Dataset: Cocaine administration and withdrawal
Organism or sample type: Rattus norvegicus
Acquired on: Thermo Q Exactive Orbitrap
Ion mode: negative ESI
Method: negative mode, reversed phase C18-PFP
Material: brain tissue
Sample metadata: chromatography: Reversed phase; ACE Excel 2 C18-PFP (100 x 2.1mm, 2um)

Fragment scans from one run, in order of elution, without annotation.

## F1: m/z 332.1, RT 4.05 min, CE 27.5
119.8 2
167.1 5
211.1 15
245.1 100
246.1 3

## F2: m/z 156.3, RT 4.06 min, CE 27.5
111.0 1
156.1 100

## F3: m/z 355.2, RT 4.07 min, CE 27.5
193.0 4
237.1 28
267.2 3
311.2 100

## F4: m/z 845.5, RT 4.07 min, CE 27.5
773.8 18
778.1 17
782.3 14
789.8 22
825.3 38
826.0 50
828.9 79
830.3 63
832.8 72
833.5 100

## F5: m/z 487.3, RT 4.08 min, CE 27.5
167.0 92
189.1 13
323.3 25
324.3 36
413.1 18
443.1 25
444.1 22
468.3 20
469.2 100
470.2 20

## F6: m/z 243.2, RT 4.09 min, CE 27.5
78.9 100
181.1 3
198.0 10
199.2 6
210.9 2
213.0 4
220.3 2
224.9 18
225.9 2
227.1 3

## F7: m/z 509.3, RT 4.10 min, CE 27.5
389.3 35
390.4 7
447.4 2
473.2 11
474.3 4
491.2 100
492.3 27

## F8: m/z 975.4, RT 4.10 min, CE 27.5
487.2 100
567.2 38

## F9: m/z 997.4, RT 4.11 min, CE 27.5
509.2 23
571.3 3
589.2 100
590.2 3

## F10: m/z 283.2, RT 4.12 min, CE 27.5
221.2 100
222.2 11
265.2 63
266.2 9

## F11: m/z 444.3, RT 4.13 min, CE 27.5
146.0 9
181.1 10
225.0 19
314.2 30
315.1 13
382.2 10
400.2 100
401.2 26
426.2 35
427.2 9

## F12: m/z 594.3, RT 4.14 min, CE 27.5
478.3 2
496.3 56
497.4 17
514.3 31
515.4 12
528.3 3
576.2 100
577.2 32

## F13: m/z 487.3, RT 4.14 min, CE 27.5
271.5 23
326.3 22
412.1 22
424.5 41
443.2 42
444.1 46
456.7 33
468.1 46
469.1 100
470.3 94

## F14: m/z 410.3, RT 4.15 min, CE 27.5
128.0 16
281.2 79
282.2 11
366.2 12
367.3 2
392.2 100
393.3 15

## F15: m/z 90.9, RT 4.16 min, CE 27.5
59.0 5
70.9 7
88.9 2
91.0 100

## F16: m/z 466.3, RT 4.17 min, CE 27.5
168.0 100
299.2 80
300.3 11
361.2 9
379.3 9
422.2 32
423.3 10
447.6 11
448.3 71
449.3 27

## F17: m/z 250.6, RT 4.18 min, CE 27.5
79.0 12
97.0 100
178.9 4
205.6 6
206.8 18
220.0 3
221.0 3
231.4 2
233.0 13
235.0 3

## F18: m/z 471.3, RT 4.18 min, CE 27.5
339.3 12
352.4 40
356.3 33
396.3 100
397.2 24
409.4 52
427.4 49
428.4 12
453.3 42
454.3 10

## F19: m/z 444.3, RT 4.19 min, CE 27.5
127.9 26
146.1 22
271.0 13
314.3 11
315.2 43
400.2 46
401.3 11
414.3 14
426.1 100
427.3 32

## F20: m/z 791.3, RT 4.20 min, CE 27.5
766.8 100
767.6 6
771.2 6
776.7 66

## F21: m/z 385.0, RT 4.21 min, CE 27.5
305.1 100
306.1 19

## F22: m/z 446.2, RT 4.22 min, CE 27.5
127.9 27
146.1 11
273.2 24
317.0 17
384.3 5
401.1 5
402.3 43
403.4 13
428.3 100
429.3 15

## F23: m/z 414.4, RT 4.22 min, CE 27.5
277.4 13
321.3 20
339.3 76
340.2 17
352.3 62
353.3 18
357.4 12
370.4 38
396.3 100
397.3 30

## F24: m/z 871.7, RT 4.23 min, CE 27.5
772.0 44
787.9 31
798.0 23
817.4 18
845.8 26
849.8 19
851.6 50
852.3 25
855.8 100
861.7 65

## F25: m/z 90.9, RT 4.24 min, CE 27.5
59.0 6
70.9 9
89.0 4
91.0 100

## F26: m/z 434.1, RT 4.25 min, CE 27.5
390.3 100

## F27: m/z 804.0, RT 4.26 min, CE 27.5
763.3 28
763.9 21
769.5 16
773.3 44
779.5 75
783.2 22
784.0 21
788.3 16
789.4 100
793.9 27

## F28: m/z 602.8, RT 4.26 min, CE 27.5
591.8 100

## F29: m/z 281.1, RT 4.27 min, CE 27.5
263.1 100

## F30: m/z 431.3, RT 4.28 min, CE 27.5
159.9 100
161.2 8
243.6 5
288.1 9
304.0 27
305.0 6
325.2 6
387.2 5
391.3 8
412.2 12
